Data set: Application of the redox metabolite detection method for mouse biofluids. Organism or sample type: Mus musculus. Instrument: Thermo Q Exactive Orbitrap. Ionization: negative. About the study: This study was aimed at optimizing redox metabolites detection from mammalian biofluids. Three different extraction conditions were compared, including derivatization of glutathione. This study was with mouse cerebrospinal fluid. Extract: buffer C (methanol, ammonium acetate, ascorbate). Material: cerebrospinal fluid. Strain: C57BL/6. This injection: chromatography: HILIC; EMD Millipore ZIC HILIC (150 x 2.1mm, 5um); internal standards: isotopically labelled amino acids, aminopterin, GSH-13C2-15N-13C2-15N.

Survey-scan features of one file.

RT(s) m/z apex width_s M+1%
1173 579.812 1.5e5 32 -
1173 633.297 7.2e4 38 -
1173 739.262 6.0e4 47 -
1173 208.954 5.9e4 29 -
1173 134.047 3.3e4 27 -
1173 438.866 2.3e4 71 -
1173 226.018 2.2e4 8 -
1173 167.038 2.2e4 8 -
1173 294.887 2.0e4 6 -
1173 257.981 2.0e4 4 -
1173 295.405 2.0e4 5 -
1173 124.002 1.8e4 6 -
1174 348.888 6.1e4 29 -
1174 480.853 4.4e4 42 -
1174 838.062 1.6e5 41 -
1174 789.408 1.5e5 41 -
1174 401.370 1.1e5 27 -
1174 966.016 7.8e4 32 -
1174 719.767 6.7e4 44 -
1174 314.900 6.6e4 23 -
1174 838.397 6.4e4 26 -
1174 100.002 6.0e4 35 -
1174 789.743 5.8e4 15 -
1174 909.038 5.5e4 17 -
1174 507.836 5.2e4 34 -
1174 256.927 3.9e4 27 -
1174 648.120 2.8e4 6 -
1174 212.002 2.6e4 39 -
1174 155.071 2.4e4 9 -
1174 609.790 2.1e4 5 -
1174 692.785 2.0e4 11 -
1174 105.056 1.8e4 12 -
1176 860.052 1.6e5 45 -
1176 129.019 1.4e5 33 -
1176 163.963 6.8e4 36 -
1176 878.214 4.8e4 45 96
1176 803.073 4.2e4 23 -
1176 768.086 3.8e4 11 -
1176 122.972 3.6e4 15 -
1176 82.975 3.5e4 9 -
1176 162.967 3.5e4 18 -
1176 188.948 3.1e4 17 -
1176 169.087 3.0e4 26 -
1176 140.966 2.8e4 18 -
1176 179.056 2.5e4 23 -
1176 684.111 2.4e4 6 -
1176 84.991 2.3e4 39 -
1176 118.009 2.1e4 20 -
1176 86.025 2.1e4 9 -
1176 153.092 2.0e4 8 -
1176 788.739 2.0e4 11 -
1177 389.877 2.3e4 8 -
1177 950.692 1.4e5 45 -
1177 652.791 1.2e5 51 -
1177 825.231 6.7e4 35 -
1177 825.063 6.0e4 23 -
1177 190.955 5.0e4 32 -
1177 931.028 4.2e4 11 103
1177 188.930 3.6e4 12 -
1177 298.047 2.8e4 9 -
1177 269.928 2.5e4 27 -
1177 979.680 2.3e4 8 -
1177 580.814 2.1e4 18 -
1177 178.095 2.1e4 12 -
1177 151.051 2.0e4 14 -
1177 223.077 1.8e4 8 -
1178 402.872 6.6e4 26 -
1179 266.929 9.6e4 42 -
1179 613.802 9.1e4 39 35
1179 200.957 8.4e4 66 -
1179 187.955 7.0e4 35 -
1179 202.953 6.3e4 29 -
1179 228.920 5.1e4 35 -
1179 145.984 4.6e4 32 -
1179 134.973 4.5e4 36 -
1179 162.953 4.1e4 20 -
1179 825.397 3.9e4 26 -
1179 310.935 2.5e4 15 -
1179 296.919 2.4e4 21 -
1179 515.831 1.8e4 5 -
1180 983.677 1.2e5 35 -
1180 171.960 9.4e4 32 -
1180 864.723 8.3e4 50 -
1180 232.925 6.9e4 21 -
1180 164.964 6.7e4 33 -
1180 204.971 5.0e4 30 -
1180 186.972 4.2e4 21 -
1180 359.892 3.7e4 30 -
1180 158.989 3.3e4 33 -
1180 909.371 3.3e4 21 -
1180 240.950 3.2e4 40 -
1180 732.429 2.9e4 6 -
1180 399.884 2.9e4 14 -
1180 944.694 2.6e4 11 -
1180 124.002 2.1e4 6 -
1180 362.891 2.0e4 21 -
1180 376.907 1.8e4 12 -
1181 293.920 5.9e4 24 -
1182 272.922 1.7e5 31 -
1182 873.383 1.5e5 41 -
1182 246.942 1.1e5 33 -
1182 754.087 1.1e5 41 -
1182 732.095 1.0e5 42 -
1182 683.443 9.9e4 32 -
1182 102.990 7.6e4 36 -
1182 277.925 7.4e4 31 -
1182 758.759 7.3e4 54 -
1182 666.282 7.0e4 41 67
1182 484.850 6.3e4 32 -
1182 944.361 5.5e4 17 -
1182 860.386 5.5e4 20 90
1182 228.944 5.4e4 21 -
1182 122.972 4.5e4 11 -
1182 442.865 4.3e4 24 -
1182 228.922 3.6e4 17 -
1182 896.041 3.5e4 30 -
1182 508.836 3.4e4 11 -
1182 122.964 3.2e4 6 -
1182 134.047 2.7e4 9 -
1182 137.024 2.6e4 50 -
1182 683.777 2.6e4 9 -
1182 719.099 2.5e4 12 -
1182 419.867 2.4e4 5 -
1182 294.921 2.1e4 9 -
1182 234.158 2.0e4 5 -
1182 151.076 1.8e4 6 -
1182 346.915 1.8e4 12 -
1183 348.388 1.3e5 33 -
1183 767.418 1.1e5 39 -
1183 101.989 6.9e4 42 -
1183 253.927 6.7e4 27 -
1183 898.210 6.6e4 18 -
1183 100.982 4.0e4 20 -
1183 400.841 2.6e4 18 -
1183 91.639 2.5e4 51 -
1183 91.638 1.9e4 54 -
1184 314.918 2.5e4 27 -
1185 80.012 1.7e5 39 -
1185 908.706 1.6e5 44 -
1185 453.850 1.3e5 43 -
1185 441.864 7.3e4 29 -
1185 686.280 6.7e4 43 -
1185 96.977 5.8e4 48 -
1185 313.918 5.1e4 30 -
1185 909.038 4.9e4 6 -
1185 895.707 4.9e4 14 -
1185 343.897 4.8e4 21 -
1185 613.300 4.8e4 48 -
1185 185.971 4.3e4 33 -
1185 792.746 3.9e4 24 -
1185 188.931 3.9e4 12 -
1185 220.147 3.8e4 5 -
1185 182.989 3.4e4 18 -
1185 333.899 2.7e4 4 -
1185 503.824 2.6e4 3 -
1185 270.928 2.4e4 11 -
1185 111.020 2.4e4 15 -
1185 149.010 2.3e4 21 -
1185 127.999 2.0e4 12 -
1185 117.056 1.8e4 17 -
1186 526.828 7.3e4 14 -
1186 306.922 6.1e4 77 -
1186 772.750 5.3e4 41 -
1186 696.774 5.2e4 17 -
1186 633.797 4.6e4 15 -
1186 898.710 3.9e4 38 -
1186 200.174 3.2e4 45 -
1186 126.020 2.7e4 17 -
1186 168.973 2.6e4 21 -
1186 123.056 2.6e4 17 -
1186 165.997 2.3e4 17 -
1186 580.313 2.1e4 11 -
1188 895.373 1.5e5 41 -
1188 368.384 8.7e4 46 -
1188 169.087 3.2e4 14 -
1188 767.752 3.0e4 11 -
1188 931.360 2.6e4 14 -
1188 754.422 2.6e4 8 -
1188 140.966 1.8e4 15 -
1189 931.195 5.0e4 39 120
1189 149.097 2.5e4 42 -
1189 295.405 2.4e4 9 -
1189 233.191 2.2e4 6 -
1189 227.948 2.2e4 14 -
1189 265.164 1.8e4 11 -
1189 112.040 1.8e4 6 -
1191 792.245 8.0e4 35 -
1191 970.688 6.7e4 51 -
1191 873.717 6.3e4 41 -
1191 845.229 5.2e4 38 -
1191 228.944 3.7e4 6 -
1191 803.407 3.6e4 20 -
1191 944.360 3.1e4 9 -
1191 224.083 3.0e4 8 -
1191 578.814 2.8e4 5 -
1191 754.756 2.7e4 23 -
1191 932.698 2.5e4 11 -
1191 183.103 2.5e4 18 -
1191 178.095 2.4e4 12 -
1191 400.841 2.0e4 9 -
1191 732.430 1.9e4 6 -
1192 772.249 7.7e4 48 -
1192 984.179 3.0e4 15 -
1192 866.717 3.0e4 8 -
1192 134.047 2.6e4 17 -
1192 198.990 1.8e4 6 -
1193 682.771 2.4e4 20 -
1194 838.730 4.0e4 33 -
1194 187.098 2.3e4 20 -
1194 957.186 2.1e4 6 -
1194 694.767 1.8e4 8 -
1194 333.899 1.8e4 8 -
1195 757.761 3.1e4 8 -
1195 194.082 2.0e4 8 -
1195 470.838 1.9e4 14 -
1196 651.794 2.1e4 12 -
1197 478.858 4.7e4 19 -
1197 894.703 4.3e4 20 -
1197 654.786 3.8e4 3 -
1197 384.876 3.1e4 8 -
1197 825.398 2.8e4 6 -
1197 116.080 2.8e4 24 -
1197 858.047 2.4e4 6 -
1197 843.728 2.3e4 6 -
1197 871.377 2.1e4 9 -
1197 151.077 2.1e4 6 -
1197 462.849 1.9e4 5 -
1198 416.947 3.9e4 5 -
1198 456.940 3.1e4 5 -
1198 257.981 3.0e4 5 -
1198 176.028 2.7e4 8 -
1198 928.689 2.4e4 8 -
1198 419.867 2.2e4 8 -
1198 105.936 2.0e4 11 -
1200 799.730 3.3e4 17 -
1200 503.823 3.2e4 20 -
1200 768.739 2.7e4 9 -
1200 609.790 2.3e4 23 -
1200 958.684 2.3e4 6 -
1200 112.999 2.1e4 17 -
1200 153.031 1.9e4 8 -
1201 885.700 3.8e4 8 53
1201 356.885 3.1e4 19 -
1201 821.721 2.8e4 8 -
1201 662.772 2.3e4 8 -
1203 344.877 5.0e4 26 -
1203 523.820 4.8e4 9 -
1203 746.748 4.3e4 14 -
1203 673.770 4.1e4 14 41
1203 852.715 3.5e4 11 -
1203 576.803 3.0e4 15 -
1203 841.720 3.0e4 20 -
1203 800.732 2.9e4 11 -
1203 495.835 2.8e4 5 -
1203 515.831 2.7e4 14 -
1203 99.045 2.2e4 20 -
1203 93.019 2.2e4 12 -
1203 179.056 1.9e4 8 -
1203 223.134 1.8e4 18 -
1204 333.899 2.0e4 14 -
1204 640.782 6.2e4 11 18
1204 291.895 5.1e4 12 -
1204 311.891 4.2e4 20 -
1204 832.715 4.2e4 14 -
1204 726.751 4.2e4 11 -
1204 779.735 3.9e4 14 -
1204 556.806 3.8e4 17 -
1204 629.786 3.5e4 9 -
1204 567.802 3.5e4 11 -
1204 336.889 2.8e4 16 -
1204 715.756 2.7e4 12 -
1204 548.815 2.6e4 6 -
1204 134.047 2.5e4 17 -
1204 905.695 2.4e4 8 -
1204 303.902 2.3e4 11 -
1204 568.814 2.3e4 5 -
1204 505.834 2.1e4 12 -
1204 123.056 2.1e4 9 -
1205 693.765 5.3e4 9 -
1206 628.773 7.1e4 13 -
1206 364.874 6.8e4 18 -
1206 840.705 5.8e4 15 -
1206 397.860 5.4e4 17 -
1206 946.670 4.4e4 12 -
1206 668.765 2.7e4 12 -
1206 409.867 2.4e4 24 -
1206 621.798 2.1e4 11 -
1206 444.848 2.0e4 6 -
1206 123.009 1.9e4 8 -
1206 601.800 1.8e4 12 -
1207 408.855 1.0e5 15 -
1207 375.869 6.3e4 12 -
1207 734.737 4.5e4 12 -
1207 412.886 4.1e4 15 -
1207 620.785 4.0e4 12 -
1207 418.866 2.3e4 12 -
1207 681.756 2.1e4 8 -
1207 531.806 2.0e4 8 -
1207 178.095 2.0e4 14 -
1207 564.794 2.0e4 11 -
1207 754.736 1.9e4 6 -
1207 149.010 1.8e4 8 -
1209 456.835 1.1e5 14 -
1209 355.873 8.2e4 12 12
1209 562.800 6.2e4 14 -
1209 417.856 4.7e4 18 -
1209 450.842 4.1e4 18 -
1209 405.846 3.3e4 7 -
1209 372.861 3.1e4 11 -
1209 648.769 2.4e4 9 -
1209 411.863 2.1e4 5 -
1209 511.810 2.0e4 5 -
1210 394.851 3.1e4 15 -
1210 352.895 3.3e4 8 -
1210 500.815 3.2e4 7 -
1210 352.865 3.0e4 5 -
1210 458.830 2.2e4 11 -
1210 234.158 1.9e4 14 -
1210 534.825 1.9e4 6 -
1210 575.789 1.9e4 5 -
1210 340.909 1.8e4 17 -
1211 425.843 3.2e4 8 -
1211 388.867 2.5e4 6 -
1212 644.746 2.6e4 11 -
1212 212.002 2.5e4 11 -
1212 383.857 2.4e4 5 -
1212 228.205 1.9e4 12 -
1212 528.821 1.8e4 8 -
1212 452.836 1.8e4 9 -
1213 522.806 8.0e4 15 -
1213 434.843 3.7e4 16 -
1213 363.860 2.7e4 6 -
1213 606.779 1.9e4 9 -
1213 299.882 1.8e4 8 -
1215 246.930 3.3e4 30 -
1215 360.852 2.8e4 6 -
1215 221.182 1.9e4 9 -
1216 472.809 5.1e4 16 -
1216 538.779 3.1e4 14 -
1216 149.010 2.3e4 20 -
1216 96.009 2.0e4 33 -
1218 432.816 8.8e4 30 -
1218 366.845 8.0e4 35 -
1218 578.773 3.3e4 3 -
1218 410.825 3.2e4 38 -
1218 516.788 2.1e4 8 -
1218 166.041 2.0e4 45 -
1218 312.876 1.8e4 15 -
1219 173.009 2.3e4 33 -
1219 328.888 1.8e4 20 -
1221 169.087 3.0e4 33 -
1221 382.865 2.4e4 15 -
1221 246.904 2.2e4 20 -
1221 424.830 2.1e4 14 -
1222 450.817 2.2e4 21 -
1222 448.790 3.9e4 21 -
1222 504.802 1.9e4 17 -
1224 554.755 2.0e4 16 -
1224 129.019 1.5e5 45 -
1224 322.896 2.5e4 26 -
1224 426.799 2.0e4 29 -
1225 96.977 5.8e4 24 -
1225 183.103 1.9e4 35 -
1227 76.970 1.4e5 11 -
1227 282.252 2.9e4 8 -
1227 93.019 2.6e4 17 -
1227 92.025 2.4e4 45 -
1227 139.976 2.0e4 35 -
1228 147.030 1.6e5 109 -
1228 182.931 5.1e4 36 -
1228 206.911 2.6e4 39 -
1228 178.096 1.8e4 6 -
1230 90.971 1.4e5 38 -
1230 382.818 4.9e4 25 -
1230 123.902 2.5e4 27 -
1230 214.000 2.1e4 15 -
1230 368.842 1.8e4 10 -
1231 326.852 1.1e5 34 -
1231 72.970 1.1e5 36 -
1231 178.934 4.5e4 44 -
1231 488.782 2.7e4 18 -
1231 198.905 2.5e4 11 -
1231 173.958 2.1e4 17 -
1231 262.903 1.9e4 5 -
1231 153.092 1.8e4 30 -
1233 342.826 5.7e4 21 -
1233 95.986 3.1e4 33 -
1233 134.047 2.9e4 12 -
1233 432.921 2.1e4 15 -
1233 154.916 2.1e4 18 -
1233 96.985 1.9e4 36 -
1233 466.790 1.8e4 9 -
1233 105.056 1.8e4 24 -
1234 172.917 4.6e4 32 -
1234 118.958 3.6e4 32 -
1234 236.861 3.1e4 20 -
1234 250.919 2.4e4 31 -
1234 127.040 1.9e4 24 -
1236 138.942 1.3e5 39 -
1236 156.952 6.7e4 30 -
